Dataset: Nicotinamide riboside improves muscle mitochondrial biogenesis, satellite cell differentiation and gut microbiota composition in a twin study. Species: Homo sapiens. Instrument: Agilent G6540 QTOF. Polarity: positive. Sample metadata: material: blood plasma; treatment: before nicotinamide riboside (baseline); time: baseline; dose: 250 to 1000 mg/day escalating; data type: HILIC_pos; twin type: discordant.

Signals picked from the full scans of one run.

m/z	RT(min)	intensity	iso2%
161.092	5.54	7.5e2	-
265.023	5.54	6.1e2	-
172.107	5.54	4.8e2	-
388.354	5.54	4.3e2	-
105.074	5.54	4.0e2	-
156.948	5.54	3.9e2	-
212.146	5.55	1.2e3	-
237.169	5.55	8.2e2	-
223.215	5.55	4.9e2	-
309.222	5.56	5.0e2	-
59.060	5.56	3.7e2	-
469.387	5.56	3.7e2	-
173.129	5.57	1.2e3	-
199.129	5.57	8.0e2	-
251.183	5.57	7.2e2	-
231.085	5.57	4.0e2	-
513.419	5.57	3.9e2	-
143.081	5.58	1.8e3	-
383.392	5.58	6.8e2	-
208.133	5.58	6.1e2	-
311.313	5.58	5.1e2	-
145.075	5.58	3.9e2	-
143.048	5.59	9.4e2	-
138.059	5.59	8.5e2	-
189.085	5.59	4.9e2	-
185.960	5.59	4.4e2	-
295.001	5.60	1.9e3	-
148.004	5.60	1.8e3	-
316.983	5.60	1.7e3	-
441.997	5.60	1.7e3	-
272.235	5.60	4.1e2	-
160.097	5.60	3.7e2	-
187.058	5.61	6.9e2	-
114.055	5.61	6.7e2	-
469.394	5.61	4.8e2	-
114.091	5.61	3.8e2	-
145.097	5.62	6.8e2	-
128.081	5.62	3.7e2	-
600.471	5.63	4.9e2	-
210.161	5.63	4.6e2	-
173.079	5.64	9.8e2	-
223.154	5.64	8.7e2	-
123.056	5.64	3.7e2	-
230.096	5.65	1.0e3	-
336.313	5.65	5.0e2	-
243.290	5.65	4.7e2	-
199.130	5.66	1.9e3	-
250.178	5.66	8.2e2	-
80.947	5.66	4.8e2	-
111.056	5.66	3.8e2	-
294.938	5.67	1.6e3	-
158.964	5.67	1.5e3	-
362.925	5.67	1.3e3	-
498.899	5.67	9.7e2	-
216.922	5.67	8.2e2	-
217.106	5.67	5.5e2	-
125.032	5.67	3.9e2	-
90.977	5.68	1.4e3	-
144.063	5.68	1.2e3	-
217.154	5.68	1.1e3	-
414.268	5.68	5.0e2	-
281.194	5.68	4.3e2	-
309.229	5.68	4.1e2	-
361.019	5.68	4.0e2	-
189.123	5.69	8.8e2	-
483.408	5.69	8.1e2	-
210.160	5.69	4.9e2	-
923.014	5.69	4.9e2	-
279.162	5.69	4.7e2	-
57.033	5.69	4.3e2	-
283.174	5.69	3.8e2	-
556.442	5.70	8.9e2	-
308.294	5.70	6.9e2	-
409.368	5.70	5.9e2	-
384.348	5.70	5.1e2	-
785.531	5.70	5.0e2	-
117.066	5.70	4.0e2	-
56.049	5.71	1.6e3	-
226.157	5.71	5.5e2	-
322.285	5.71	5.4e2	-
227.171	5.72	6.5e2	-
203.102	5.72	6.1e2	-
103.049	5.72	4.2e2	-
311.313	5.73	5.4e2	-
378.323	5.73	4.6e2	-
242.222	5.73	4.3e2	-
212.174	5.74	5.0e2	-
196.127	5.74	4.0e2	-
585.474	5.74	4.0e2	-
784.525	5.75	8.7e2	-
537.537	5.75	6.7e2	-
276.196	5.75	5.2e2	-
295.213	5.75	4.4e2	-
203.139	5.76	9.2e2	-
134.967	5.76	7.5e2	-
148.096	5.76	5.1e2	-
453.398	5.76	3.9e2	-
158.154	5.76	3.8e2	-
90.935	5.77	4.2e2	-
231.083	5.77	4.0e2	-
136.048	5.78	1.9e3	-
176.041	5.78	1.1e3	-
114.065	5.78	9.1e2	-
226.160	5.78	7.5e2	-
309.225	5.78	4.5e2	-
171.151	5.78	4.0e2	-
109.077	5.79	9.8e2	-
565.567	5.79	4.7e2	-
157.170	5.80	1.5e3	-
159.113	5.80	6.2e2	-
259.093	5.80	4.8e2	-
183.112	5.80	4.7e2	-
169.097	5.80	4.5e2	-
284.295	5.81	1.3e3	-
350.326	5.81	1.3e3	-
584.473	5.81	7.5e2	-
256.175	5.81	7.3e2	-
288.290	5.82	1.4e3	-
89.060	5.82	4.6e2	-
247.140	5.82	4.5e2	-
557.442	5.82	4.2e2	-
364.341	5.83	9.6e2	-
196.126	5.83	5.5e2	-
243.289	5.83	4.6e2	-
145.986	5.83	4.1e2	-
180.087	5.84	1.1e3	-
189.089	5.84	7.2e2	-
212.144	5.84	6.9e2	-
416.147	5.84	6.7e2	-
138.059	5.84	6.1e2	-
428.383	5.84	6.1e2	-
226.181	5.84	4.9e2	-
526.431	5.85	1.8e3	-
86.060	5.85	1.3e3	-
427.390	5.85	1.0e3	-
394.165	5.85	7.8e2	-
752.502	5.85	7.0e2	-
283.173	5.85	5.1e2	-
161.092	5.85	4.7e2	-
285.299	5.85	4.6e2	-
391.342	5.85	4.0e2	-
269.160	5.86	8.1e2	-
394.162	5.86	5.7e2	-
336.311	5.86	5.4e2	-
707.493	5.86	5.1e2	-
615.487	5.86	4.8e2	-
134.018	5.86	4.1e2	-
211.142	5.86	4.1e2	-
282.280	5.87	5.6e2	-
336.322	5.88	6.2e2	-
155.083	5.88	4.2e2	-
167.013	5.88	4.1e2	-
628.503	5.88	3.8e2	-
198.089	5.89	9.5e2	-
237.171	5.89	7.2e2	-
76.039	5.90	7.8e2	-
244.191	5.90	7.1e2	-
173.030	5.90	6.7e2	-
203.062	5.90	5.0e2	-
237.234	5.90	4.6e2	-
541.448	5.90	4.5e2	-
381.339	5.90	4.3e2	-
125.071	5.90	3.8e2	-
310.311	5.92	1.9e3	-
600.468	5.92	6.9e2	-
116.070	5.92	5.4e2	-
234.222	5.92	4.0e2	-
570.458	5.93	1.5e3	-
247.094	5.93	9.7e2	-
513.418	5.93	5.1e2	-
146.081	5.93	4.4e2	-
679.507	5.93	4.1e2	-
141.102	5.93	3.8e2	-
148.097	5.94	7.1e2	-
223.154	5.94	6.2e2	-
165.113	5.94	3.8e2	-
308.294	5.95	9.0e2	-
261.144	5.95	7.7e2	-
193.142	5.95	7.3e2	-
145.076	5.95	6.2e2	-
103.050	5.95	6.1e2	-
155.081	5.95	6.0e2	-
336.317	5.95	5.6e2	-
237.167	5.95	4.6e2	-
227.174	5.97	8.2e2	-
312.325	5.97	5.7e2	-
187.058	5.97	4.3e2	-
210.159	5.97	4.3e2	-
171.077	5.98	1.2e3	-
189.087	5.98	8.8e2	-
527.435	5.98	7.8e2	-
614.485	5.98	7.8e2	-
159.076	5.98	5.0e2	-
164.029	5.99	1.7e3	-
266.223	5.99	5.6e2	-
171.149	5.99	5.2e2	-
428.335	5.99	4.9e2	-
178.122	5.99	4.6e2	-
56.049	6.00	1.9e3	-
176.104	6.00	7.7e2	-
143.118	6.00	7.1e2	-
658.511	6.00	6.1e2	-
229.197	6.00	5.1e2	-
272.234	6.00	5.1e2	-
138.058	6.00	5.1e2	-
174.123	6.00	4.5e2	-
347.312	6.00	3.7e2	-
339.345	6.01	1.6e3	-
198.160	6.01	9.8e2	-
237.170	6.01	6.1e2	-
227.150	6.01	5.1e2	-
453.398	6.01	4.8e2	-
123.055	6.01	4.2e2	-
197.091	6.02	7.2e2	-
109.076	6.02	7.0e2	-
149.023	6.02	4.3e2	-
408.368	6.03	1.3e3	-
203.114	6.03	1.3e3	-
384.347	6.03	7.9e2	-
664.457	6.03	7.4e2	-
527.431	6.03	6.8e2	-
158.172	6.03	5.3e2	-
322.285	6.03	5.0e2	-
181.134	6.03	4.9e2	-
378.329	6.04	5.0e2	-
425.366	6.04	4.9e2	-
333.304	6.04	4.2e2	-
295.129	6.05	8.2e2	-
184.072	6.06	1.4e3	-
663.454	6.06	1.3e3	-
145.985	6.06	6.4e2	-
157.133	6.06	4.6e2	-
161.092	6.06	4.3e2	-
257.221	6.06	3.9e2	-
413.265	6.07	5.9e2	-
90.935	6.07	4.3e2	-
557.444	6.07	4.2e2	-
675.674	6.07	3.8e2	-
156.112	6.07	3.7e2	-
183.113	6.08	4.9e2	-
196.125	6.08	4.7e2	-
644.492	6.08	4.1e2	-
708.506	6.09	6.9e2	-
513.422	6.09	4.6e2	-
212.145	6.10	9.4e2	-
340.350	6.10	4.6e2	-
167.013	6.10	4.1e2	-
382.379	6.11	1.1e3	-
150.112	6.11	7.8e2	-
435.322	6.11	7.2e2	-
223.154	6.11	6.3e2	-
237.233	6.11	6.1e2	-
469.393	6.11	5.6e2	-
125.986	6.11	5.3e2	-
658.517	6.11	4.8e2	-
138.057	6.11	4.6e2	-
251.184	6.11	4.5e2	-
238.950	6.11	4.4e2	-
367.151	6.12	1.1e3	-
203.113	6.12	8.6e2	-
244.193	6.12	8.4e2	-
237.168	6.13	3.9e2	-
148.096	6.14	4.0e2	-
571.460	6.15	6.1e2	-
162.126	6.15	5.1e2	-
242.222	6.15	4.6e2	-
114.091	6.16	5.9e2	-
428.341	6.16	4.6e2	-
513.416	6.16	4.1e2	-
523.855	6.16	3.9e2	-
600.465	6.17	6.3e2	-
208.134	6.17	5.7e2	-
223.988	6.18	6.9e2	-
381.340	6.18	4.5e2	-
137.069	6.18	3.9e2	-
285.298	6.19	4.8e2	-
197.130	6.19	3.8e2	-
182.983	6.20	6.4e2	-
162.112	6.20	6.3e2	-
210.162	6.20	4.2e2	-
165.110	6.20	3.8e2	-
227.174	6.21	8.1e2	-
226.180	6.21	6.4e2	-
229.199	6.21	4.1e2	-
436.340	6.22	6.5e2	-
628.499	6.22	5.6e2	-
157.133	6.22	4.4e2	-
312.325	6.22	4.2e2	-
350.328	6.23	1.2e3	-
923.012	6.23	9.2e2	-
276.195	6.23	8.0e2	-
347.314	6.23	4.1e2	-
317.055	6.23	4.1e2	-
584.473	6.24	7.8e2	-
56.049	6.24	5.0e2	-
162.077	6.25	6.0e2	-
114.055	6.25	5.7e2	-
123.055	6.25	5.5e2	-
111.055	6.25	4.8e2	-
156.113	6.25	4.0e2	-
141.102	6.25	3.9e2	-
195.185	6.26	6.6e2	-
203.064	6.26	5.5e2	-
133.077	6.26	3.8e2	-
132.076	6.27	1.1e3	-
149.023	6.27	5.2e2	-
614.483	6.29	8.5e2	-
226.159	6.29	8.5e2	-
333.298	6.29	4.2e2	-
365.107	6.30	2.2e3	-
347.065	6.30	2.0e3	-
184.144	6.30	1.7e3	-
359.091	6.30	9.9e2	-
342.064	6.31	2.1e3	-
478.038	6.31	2.0e3	-
315.128	6.31	1.9e3	-
514.108	6.31	1.8e3	-
477.164	6.31	1.7e3	-
159.150	6.31	1.2e3	-
809.523	6.31	9.2e2	-
540.235	6.31	8.9e2	-
264.119	6.31	8.3e2	-
537.098	6.31	7.9e2	-
141.066	6.31	5.6e2	-
682.159	6.31	5.4e2	-
343.294	6.31	3.8e2	-
152.032	6.32	1.4e3	-
151.048	6.32	1.2e3	-
369.046	6.32	1.2e3	-
251.184	6.32	8.0e2	-
578.103	6.32	5.6e2	-
416.145	6.32	4.9e2	-
349.066	6.32	4.1e2	-
59.060	6.32	4.0e2	-
309.987	6.33	7.8e2	-
377.323	6.33	7.0e2	-
196.144	6.33	5.8e2	-
225.133	6.33	5.3e2	-
371.047	6.33	5.0e2	-
353.076	6.33	4.9e2	-
170.128	6.34	4.2e2	-
377.973	6.34	4.0e2	-
453.395	6.35	5.4e2	-
104.070	6.36	2.0e3	-
527.435	6.36	6.9e2	-
198.157	6.36	4.3e2	-
190.119	6.37	1.7e3	-
316.318	6.37	7.0e2	-
162.075	6.37	4.3e2	-
139.123	6.38	1.1e3	-
162.113	6.38	5.0e2	-
157.134	6.38	4.4e2	-
226.157	6.39	7.3e2	-
436.342	6.40	8.2e2	-
493.086	6.40	6.1e2	-
389.973	6.40	5.4e2	-
370.005	6.40	5.2e2	-
497.424	6.40	5.1e2	-
150.113	6.40	4.9e2	-
257.223	6.40	3.8e2	-
736.990	6.41	1.2e3	-
584.472	6.41	5.7e2	-
311.314	6.41	5.6e2	-
237.167	6.41	4.9e2	-
378.322	6.41	4.3e2	-
242.222	6.41	3.9e2	-
478.064	6.42	1.7e3	-
824.072	6.42	1.6e3	-
237.232	6.42	6.9e2	-
1076.988	6.42	5.3e2	-
171.077	6.42	5.3e2	-
541.446	6.42	4.4e2	-
1428.010	6.42	4.2e2	-
184.074	6.42	4.2e2	-
132.066	6.43	1.3e3	-
690.024	6.43	1.1e3	-
302.020	6.43	8.0e2	-
136.111	6.43	7.4e2	-
303.027	6.43	6.0e2	-
208.133	6.43	5.9e2	-
1075.981	6.43	4.4e2	-
146.081	6.43	4.3e2	-
1057.002	6.43	4.2e2	-
1036.031	6.44	1.7e3	-
1406.019	6.44	1.5e3	33
1383.034	6.44	1.4e3	104
1059.007	6.44	1.2e3	-
1382.037	6.44	8.4e2	-
150.076	6.44	8.0e2	-
1035.028	6.44	7.4e2	-
1081.992	6.44	7.0e2	-
1434.960	6.44	6.6e2	-
129.102	6.44	6.3e2	-
114.056	6.44	5.7e2	-
247.092	6.44	5.6e2	-
1460.940	6.44	4.6e2	-
1421.986	6.44	4.3e2	-
875.519	6.44	3.9e2	-
639.104	6.44	3.9e2	-
199.143	6.44	3.9e2	-
